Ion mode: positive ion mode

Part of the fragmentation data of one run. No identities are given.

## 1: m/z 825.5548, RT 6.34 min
m/e | Abundance
:-: | :-:
184.071 | 1.0
221.129 | 0.6
227.113 | 0.7
264.997 | 0.5
268.093 | 0.6
281.938 | 0.8
465.793 | 0.5
491.272 | 0.9
492.270 | 0.5
598.254 | 0.5
609.325 | 0.6
636.249 | 0.5
705.855 | 0.5
715.478 | 0.6
764.883 | 0.5
821.605 | 0.7
822.605 | 1.5
822.692 | 0.6
823.449 | 0.5
825.553 | 100.0

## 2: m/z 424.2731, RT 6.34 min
m/e | Abundance
:-: | :-:
80.055 | 1.9
89.061 | 4.4
105.056 | 1.7
124.085 | 2.3
133.087 | 9.5
146.093 | 1.7
154.942 | 2.2
164.102 | 2.0
166.098 | 2.0
177.112 | 5.3
188.102 | 2.9
234.069 | 1.8
243.139 | 1.9
249.919 | 1.7
251.084 | 1.7
254.139 | 2.0
337.176 | 1.8
387.310 | 2.4
421.765 | 13.4
422.270 | 2.8
422.348 | 1.9
424.271 | 100.0

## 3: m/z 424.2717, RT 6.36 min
m/e | Abundance
:-: | :-:
89.057 | 6.1
89.087 | 2.2
90.070 | 1.9
124.081 | 3.2
128.085 | 2.5
133.085 | 6.9
134.090 | 2.0
155.096 | 4.5
164.104 | 2.5
166.093 | 2.8
177.112 | 3.9
188.100 | 3.4
189.097 | 1.9
244.055 | 1.9
251.086 | 2.6
277.101 | 4.7
307.169 | 1.9
340.219 | 2.1
397.145 | 1.9
421.769 | 4.7
422.272 | 5.5
424.273 | 100.0

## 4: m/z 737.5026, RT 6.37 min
m/e | Abundance
:-: | :-:
733.560 | 0.5
737.502 | 100.0

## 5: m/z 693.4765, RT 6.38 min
m/e | Abundance
:-: | :-:
690.536 | 0.9
693.476 | 100.0

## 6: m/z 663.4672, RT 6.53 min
m/e | Abundance
:-: | :-:
390.312 | 0.9
663.466 | 100.0

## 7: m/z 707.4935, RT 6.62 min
m/e | Abundance
:-: | :-:
705.550 | 0.7
707.493 | 100.0

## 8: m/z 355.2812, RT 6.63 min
m/e | Abundance
:-: | :-:
309.324 | 1.5
353.352 | 27.4
355.282 | 100.0

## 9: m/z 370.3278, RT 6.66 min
m/e | Abundance
:-: | :-:
81.070 | 4.4
88.077 | 7.7
106.087 | 59.9
113.072 | 5.1
114.055 | 45.8
115.088 | 5.4
131.082 | 100.0
309.278 | 11.7
310.289 | 6.1
352.308 | 5.6
352.331 | 4.8
368.329 | 4.0
370.327 | 34.0

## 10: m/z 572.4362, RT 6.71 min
m/e | Abundance
:-: | :-:
89.059 | 9.5
133.085 | 5.3
388.285 | 100.0
388.786 | 51.3
389.290 | 14.9
397.290 | 10.3
397.788 | 8.9
407.258 | 4.6
413.381 | 4.9
553.436 | 9.2
570.460 | 12.8
572.437 | 39.6

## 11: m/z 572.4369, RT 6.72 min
m/e | Abundance
:-: | :-:
89.062 | 6.5
133.088 | 5.2
247.172 | 4.4
371.231 | 6.4
388.285 | 100.0
388.781 | 23.5
389.287 | 9.3
389.791 | 4.2
390.293 | 4.2
397.294 | 4.4
397.794 | 6.4
407.259 | 4.1
553.383 | 4.5
553.427 | 11.3
554.440 | 7.2
570.356 | 5.4
570.453 | 20.8
572.438 | 61.1

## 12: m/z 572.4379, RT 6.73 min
m/e | Abundance
:-: | :-:
85.102 | 6.3
89.062 | 13.8
133.087 | 5.7
222.142 | 10.8
371.231 | 10.0
379.283 | 6.6
381.246 | 4.9
388.286 | 100.0
388.786 | 43.5
389.290 | 14.6
391.762 | 6.6
397.291 | 5.0
397.795 | 8.0
407.268 | 6.8
553.426 | 9.9
569.377 | 6.2
569.525 | 6.8
570.348 | 4.7
570.378 | 6.2
570.461 | 14.0
570.849 | 8.5
572.441 | 60.3

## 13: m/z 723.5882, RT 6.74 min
m/e | Abundance
:-: | :-:
353.357 | 4.1
354.354 | 4.8
355.281 | 100.0
356.286 | 22.4
357.289 | 5.6
391.295 | 13.4
392.298 | 6.4
721.441 | 6.3
721.506 | 13.6

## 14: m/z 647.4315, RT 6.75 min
m/e | Abundance
:-: | :-:
140.110 | 4.4
140.976 | 4.0
256.179 | 4.4
263.118 | 5.7
270.316 | 13.9
319.244 | 4.4
389.781 | 4.9
391.293 | 8.0
397.268 | 4.2
439.236 | 5.1
467.347 | 4.7
489.352 | 4.4
515.083 | 6.3
604.028 | 7.6
616.257 | 5.1
621.595 | 5.3
627.415 | 4.2
643.477 | 4.2
643.920 | 4.4
644.014 | 4.4
645.433 | 11.8
647.434 | 100.0

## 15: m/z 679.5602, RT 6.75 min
m/e | Abundance
:-: | :-:
311.262 | 5.1
388.273 | 5.5
391.295 | 100.0
392.293 | 26.9
393.305 | 6.7
620.447 | 4.9
677.481 | 10.5

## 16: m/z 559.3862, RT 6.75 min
m/e | Abundance
:-: | :-:
89.060 | 7.1
118.992 | 7.1
135.102 | 13.8
200.071 | 10.4
210.118 | 6.7
217.025 | 8.1
231.118 | 7.1
235.148 | 11.1
269.003 | 10.4
279.159 | 7.7
283.083 | 7.4
323.161 | 8.1
388.278 | 18.9
406.755 | 8.8
407.182 | 7.1
421.708 | 9.4
426.794 | 7.7
437.296 | 10.8
512.267 | 7.1
519.058 | 7.7
556.457 | 16.8
559.383 | 100.0

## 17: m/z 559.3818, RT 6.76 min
m/e | Abundance
:-: | :-:
125.093 | 6.3
133.087 | 4.0
188.105 | 5.3
211.118 | 4.0
229.149 | 4.2
303.197 | 5.3
333.191 | 4.5
339.114 | 4.0
367.129 | 4.5
391.296 | 10.0
393.276 | 4.0
431.155 | 5.0
461.324 | 4.5
466.300 | 4.3
484.394 | 5.1
514.148 | 4.5
530.628 | 5.1
539.003 | 4.2
556.470 | 6.1
556.868 | 4.3
557.350 | 4.0
559.385 | 100.0

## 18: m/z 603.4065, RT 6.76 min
m/e | Abundance
:-: | :-:
152.063 | 7.9
175.111 | 6.1
184.075 | 5.7
192.118 | 6.5
257.230 | 5.5
305.083 | 4.7
367.262 | 5.5
387.236 | 5.5
391.290 | 9.0
397.237 | 4.3
399.234 | 5.7
497.271 | 5.1
502.319 | 4.9
549.256 | 5.1
571.421 | 5.1
579.360 | 4.3
582.379 | 4.9
583.318 | 6.7
600.477 | 8.1
600.892 | 4.5
601.394 | 10.0
603.411 | 100.0

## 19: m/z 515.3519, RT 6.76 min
m/e | Abundance
:-: | :-:
89.062 | 6.5
139.076 | 3.5
174.123 | 4.1
188.101 | 4.8
284.126 | 5.2
291.160 | 3.7
298.183 | 4.8
307.091 | 4.1
342.102 | 4.5
354.203 | 3.9
386.187 | 3.3
390.137 | 3.9
396.215 | 5.6
397.335 | 3.5
418.226 | 3.9
482.276 | 4.3
484.421 | 6.1
498.434 | 4.1
512.358 | 4.3
513.307 | 7.4
513.347 | 4.8
515.352 | 100.0

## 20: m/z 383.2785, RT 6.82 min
m/e | Abundance
:-: | :-:
95.087 | 5.8
113.061 | 5.8
130.095 | 5.8
144.107 | 5.1
189.129 | 3.9
195.033 | 7.9
250.964 | 4.2
293.095 | 4.2
294.106 | 3.9
335.006 | 7.2
336.822 | 4.2
344.217 | 5.1
355.131 | 3.9
361.274 | 4.9
367.224 | 4.6
383.277 | 100.0

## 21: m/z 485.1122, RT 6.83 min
m/e | Abundance
:-: | :-:
89.059 | 17.6
133.085 | 7.4
161.134 | 9.5
184.071 | 12.7
231.057 | 7.4
271.261 | 7.4
305.094 | 8.1
313.048 | 13.4
313.274 | 20.4
327.228 | 8.5
341.318 | 10.2
347.144 | 10.6
385.222 | 9.2
465.216 | 8.8
465.387 | 9.2
467.337 | 8.8
482.325 | 43.7
482.438 | 9.2
482.815 | 24.3
483.330 | 23.2
483.377 | 20.4
485.117 | 100.0

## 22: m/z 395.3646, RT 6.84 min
m/e | Abundance
:-: | :-:
85.097 | 46.5
93.063 | 55.4
113.067 | 50.0
115.057 | 46.5
121.097 | 48.2
130.101 | 42.9
140.164 | 57.2
145.103 | 100.0
151.094 | 48.2
159.112 | 50.0
199.144 | 64.3
205.088 | 57.2
227.156 | 46.5
234.983 | 44.7
245.052 | 66.1
257.223 | 48.2
261.194 | 57.2
278.175 | 55.4
321.271 | 48.2
355.212 | 50.0
378.332 | 67.9
379.321 | 67.9

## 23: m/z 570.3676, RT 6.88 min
m/e | Abundance
:-: | :-:
125.097 | 6.0
135.117 | 4.9
141.163 | 4.9
163.001 | 8.2
202.129 | 4.9
273.013 | 4.6
286.230 | 7.3
291.332 | 4.6
357.227 | 5.1
369.205 | 6.2
385.206 | 4.9
418.343 | 4.9
421.237 | 4.6
441.162 | 4.9
460.307 | 6.0
497.102 | 5.3
503.027 | 5.7
526.857 | 4.6
567.380 | 4.6
567.883 | 5.5
567.999 | 7.3
570.367 | 100.0

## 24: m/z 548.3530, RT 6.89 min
m/e | Abundance
:-: | :-:
89.063 | 5.3
104.104 | 4.2
133.083 | 9.0
166.089 | 5.5
178.124 | 7.6
197.224 | 4.2
240.136 | 4.8
258.950 | 5.9
276.156 | 4.2
312.117 | 4.4
357.176 | 7.6
374.218 | 5.7
397.778 | 5.5
446.766 | 4.0
472.327 | 5.0
478.293 | 4.2
485.257 | 4.4
495.022 | 4.8
545.352 | 5.9
545.401 | 19.4
546.388 | 9.7
548.354 | 100.0

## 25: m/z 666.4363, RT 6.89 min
m/e | Abundance
:-: | :-:
83.083 | 5.9
163.015 | 5.2
163.108 | 4.1
184.072 | 100.0
185.076 | 16.7
189.113 | 4.1
191.065 | 4.5
199.035 | 4.5
308.948 | 4.1
347.226 | 6.1
411.323 | 7.0
475.693 | 4.8
583.340 | 4.1
605.012 | 4.3
627.412 | 4.3
659.463 | 4.5
662.757 | 7.4
663.472 | 29.3
664.452 | 16.5
666.427 | 53.8

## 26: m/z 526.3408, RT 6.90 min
m/e | Abundance
:-: | :-:
83.086 | 2.9
89.059 | 9.5
99.109 | 3.6
99.121 | 3.7
131.068 | 3.2
133.083 | 7.8
181.092 | 3.1
184.072 | 3.1
189.004 | 3.3
221.140 | 6.4
264.195 | 6.2
270.321 | 3.7
310.304 | 4.1
321.238 | 3.7
329.300 | 3.6
417.230 | 3.3
481.233 | 3.3
514.795 | 3.6
523.357 | 3.4
523.849 | 3.9
524.329 | 3.2
526.340 | 100.0

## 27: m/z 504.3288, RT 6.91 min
m/e | Abundance
:-: | :-:
89.058 | 5.5
113.132 | 3.1
124.083 | 3.8
146.091 | 3.4
155.097 | 3.3
159.106 | 2.7
166.099 | 2.4
175.099 | 3.6
177.109 | 4.2
232.140 | 4.2
254.143 | 3.0
341.181 | 2.2
383.228 | 2.1
395.725 | 3.3
491.340 | 2.4
493.860 | 2.5
501.329 | 5.5
501.375 | 6.4
501.824 | 4.2
502.332 | 3.6
502.375 | 10.6
504.327 | 100.0

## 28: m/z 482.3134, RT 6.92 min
m/e | Abundance
:-: | :-:
80.055 | 4.9
87.045 | 3.2
104.106 | 3.8
130.098 | 3.6
133.083 | 10.0
155.095 | 3.2
163.071 | 4.4
197.232 | 4.1
199.034 | 3.4
199.124 | 7.6
319.313 | 3.4
373.219 | 5.3
374.219 | 4.5
383.017 | 4.3
383.315 | 3.6
396.363 | 6.0
421.338 | 6.6
455.929 | 3.6
479.314 | 4.0
480.317 | 4.5
480.360 | 3.6
482.312 | 100.0

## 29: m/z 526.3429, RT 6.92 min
m/e | Abundance
:-: | :-:
89.059 | 8.3
91.065 | 3.3
113.134 | 2.7
133.976 | 2.3
144.075 | 3.0
177.124 | 2.8
184.083 | 2.7
195.002 | 2.8
197.226 | 3.0
199.130 | 2.7
232.127 | 3.2
269.021 | 2.4
341.290 | 3.8
387.249 | 3.0
406.192 | 2.4
417.245 | 3.1
481.364 | 2.4
483.332 | 3.1
523.306 | 3.1
524.243 | 3.0
524.324 | 2.6
526.338 | 100.0

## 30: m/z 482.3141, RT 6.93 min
m/e | Abundance
:-: | :-:
89.060 | 4.4
103.078 | 1.4
113.132 | 2.4
133.085 | 5.4
177.111 | 1.6
188.098 | 1.5
210.113 | 1.6
219.115 | 1.9
313.272 | 1.6
354.180 | 1.3
373.216 | 4.7
373.357 | 2.1
377.220 | 2.6
396.342 | 1.6
467.810 | 1.6
471.333 | 1.5
472.273 | 1.4
479.308 | 3.2
479.805 | 5.0
480.309 | 1.4
480.428 | 1.5
482.314 | 100.0
